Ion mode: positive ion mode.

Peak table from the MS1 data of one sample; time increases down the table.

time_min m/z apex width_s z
0.04 107.951 1.3e1 3 -
0.10 145.932 2.7e1 7 -
0.12 143.961 2.0e1 22 -
0.14 139.021 1.2e1 5 -
0.14 139.967 1.1e1 6 -
0.14 111.026 1.0e1 5 -
0.14 114.970 1.0e1 5 -
0.15 145.935 2.4e1 5 -
0.15 135.948 1.5e1 9 -
0.15 115.966 1.0e1 5 -
0.18 186.959 2.8e1 5 -
0.18 143.959 2.0e1 6 -
0.19 159.962 1.2e1 2 -
0.19 258.882 1.0e1 4 -
0.20 128.951 4.1e1 16 -
0.25 128.955 4.1e1 7 -
0.26 112.957 1.2e1 11 -
0.26 107.954 1.1e1 7 -
0.27 145.930 1.9e1 4 -
0.27 241.884 1.2e1 5 -
0.29 186.962 2.5e1 5 -
0.30 118.948 1.1e1 4 -
0.32 135.948 1.7e1 11 -
0.34 145.933 2.9e1 7 -
0.34 186.957 2.5e1 14 -
0.41 142.964 1.1e1 3 -
0.46 145.931 2.3e1 4 -
0.46 112.959 1.3e1 3 -
0.47 143.959 2.2e1 12 -
0.48 114.970 1.0e1 9 -
0.49 135.944 1.3e1 6 -
0.54 128.954 4.1e1 18 -
0.54 113.963 4.1e1 5 -
0.54 163.939 1.2e1 10 -
0.56 145.935 3.0e1 9 -
0.57 107.952 1.2e1 14 -
0.60 135.946 1.7e1 8 -
0.60 111.029 9.7e0 4 -
0.63 118.943 1.3e1 6 -
0.63 112.955 1.2e1 6 -
0.66 143.964 2.3e1 4 -
0.68 146.164 2.5e1 5 -
0.69 151.952 1.9e1 4 -
0.70 300.899 4.8e1 3 -
0.70 644.859 4.6e1 3 -
0.70 269.951 4.0e1 3 -
0.70 525.900 3.4e1 3 -
0.70 557.860 3.4e1 2 -
0.70 481.848 2.9e1 3 -
0.70 529.856 2.6e1 4 -
0.70 610.880 2.6e1 3 -
0.70 785.819 1.8e1 3 -
0.70 216.914 1.6e1 4 -
0.71 441.881 5.5e1 4 -
0.71 410.922 5.5e1 3 -
0.71 445.835 5.1e1 3 -
0.71 327.897 4.8e1 3 -
0.71 129.031 4.3e1 4 -
0.71 411.925 3.9e1 4 -
0.71 133.001 3.7e1 3 -
0.71 105.003 3.5e1 3 -
0.71 123.041 3.4e1 4 -
0.71 222.908 2.8e1 3 -
0.71 703.781 2.7e1 3 -
0.71 130.021 2.3e1 4 -
0.71 149.953 2.2e1 4 -
0.71 756.844 1.9e1 3 -
0.72 100.025 5.0e1 3 -
0.72 115.988 2.6e1 3 -
0.72 152.037 2.1e1 3 -
0.72 156.015 1.5e1 4 -
0.72 472.827 1.5e1 3 -
0.72 513.818 1.1e1 4 -
0.73 117.948 3.9e1 3 -
0.73 116.988 2.5e1 3 -
0.73 101.025 1.4e1 3 -
0.73 153.953 1.0e1 3 -
0.77 932.584 4.9e1 2 -
0.78 1436.345 5.3e1 2 -
0.78 360.836 4.7e1 3 -
0.78 512.785 4.7e1 3 -
0.79 1450.330 5.3e1 2 -
0.79 1127.453 5.0e1 3 -
0.79 720.608 4.6e1 5 -
0.80 702.644 4.8e1 4 -
0.83 298.995 4.7e1 4 -
0.83 176.894 3.5e1 3 -
0.84 120.068 2.9e1 6 -
0.84 294.851 2.7e1 3 -
0.85 570.814 3.4e1 2 -
0.85 149.063 4.7e1 3 -
0.85 247.059 3.7e1 2 -
0.86 202.952 2.4e1 4 -
0.87 203.053 4.9e1 4 -
0.87 118.086 4.6e1 2 -
0.87 252.973 1.7e1 4 -
0.89 204.872 1.3e1 2 -
0.90 277.029 2.0e1 4 -
0.92 129.056 3.2e1 4 -
0.93 161.093 5.5e1 3 -
0.94 686.245 4.7e1 2 -
0.95 725.199 4.8e1 4 -
0.95 109.028 4.5e1 4 -
0.95 631.139 3.8e1 3 -
0.95 115.039 3.0e1 4 -
0.95 134.046 2.8e1 5 -
0.95 561.217 2.7e1 2 -
0.95 189.041 2.1e1 5 -
0.96 836.137 5.5e1 4 -
0.96 525.658 2.6e1 4 -
0.96 448.167 2.3e1 4 -
0.96 776.109 4.8e1 3 -
0.96 337.090 3.2e1 5 -
0.96 115.041 2.5e1 7 -
0.96 383.266 2.4e1 4 -
0.96 133.059 2.1e1 3 -
0.96 314.076 1.9e1 4 -
0.97 874.091 3.6e1 3 -
0.98 531.058 4.1e1 4 -
0.98 306.000 2.8e1 6 -
0.98 494.010 2.3e1 5 -
0.99 433.027 2.5e1 4 -
0.99 673.184 2.1e1 2 -
1.00 495.010 4.3e1 5 1
1.00 321.970 2.2e1 3 -
1.00 440.028 1.4e1 4 -
1.01 460.201 4.8e1 3 -
1.01 230.989 2.1e1 4 -
1.02 531.958 1.4e1 3 -
1.04 157.012 3.0e1 11 -
1.06 531.075 1.8e1 5 -
1.07 494.012 1.0e1 3 -
1.08 277.033 5.1e1 5 -
1.08 333.966 1.2e1 5 -
1.09 334.971 2.2e1 3 -
1.09 159.946 1.3e1 8 -
1.10 543.131 2.1e1 5 -
1.10 261.055 2.0e1 6 -
1.10 259.962 1.1e1 3 -
1.11 277.029 5.3e1 7 -
1.11 321.963 2.7e1 9 -
1.12 322.971 3.9e1 5 -
1.12 205.953 3.3e1 6 -
1.12 361.995 1.7e1 5 -
1.12 265.013 2.1e1 5 -
1.13 397.039 1.2e1 4 -
1.14 143.033 1.0e1 4 -
1.15 139.035 2.8e1 9 -
1.15 325.053 2.1e1 5 -
1.16 325.043 2.8e1 3 -
1.18 147.078 1.7e1 5 -
1.18 114.966 1.1e1 5 -
1.19 127.034 1.2e1 5 -
1.20 141.959 4.1e1 8 -
1.21 148.059 2.8e1 12 -
1.21 143.964 1.1e1 4 -
1.22 158.962 3.2e1 15 -
1.22 365.106 3.1e1 5 -
1.23 543.133 1.3e1 4 -
1.26 152.061 1.7e1 4 -
1.27 128.952 2.9e1 19 -
1.27 275.994 2.0e1 7 -
1.27 130.051 1.3e1 10 -
1.30 308.094 5.1e1 3 -
1.30 136.063 2.3e1 4 -
1.30 101.027 1.7e1 4 -
1.30 189.039 1.4e1 7 -
1.30 129.021 1.4e1 6 -
1.30 346.969 1.1e1 3 -
1.31 261.058 5.4e1 3 -
1.31 152.057 2.0e1 8 -
1.32 161.090 5.4e1 4 -
1.34 124.042 2.3e1 2 -
1.34 113.963 3.2e1 16 -
1.35 242.987 5.3e1 6 -
1.35 111.029 1.1e1 4 -
1.36 143.035 2.5e1 6 -
1.37 461.974 1.1e1 5 -
1.38 244.987 1.1e1 4 -
1.39 231.015 1.8e1 3 -
1.39 269.970 1.5e1 6 -
1.40 143.956 1.3e1 5 -
1.40 191.019 1.4e1 5 -
1.40 307.032 1.2e1 4 -
1.41 175.031 1.3e1 4 -
1.42 269.963 2.1e1 4 -
1.42 123.054 1.3e1 5 -
1.43 123.058 1.2e1 5 -
1.43 143.959 1.1e1 3 -
1.44 261.058 3.5e1 10 -
1.44 465.977 2.7e1 6 -
1.44 104.053 2.4e1 4 -
1.44 302.966 1.2e1 4 -
1.45 151.064 1.2e1 3 -
1.45 381.084 1.7e1 4 -
1.48 222.063 4.7e1 4 -
1.48 463.979 3.3e1 4 -
1.48 123.009 3.0e1 4 -
1.48 447.968 1.0e1 5 -
1.49 143.035 5.3e1 4 -
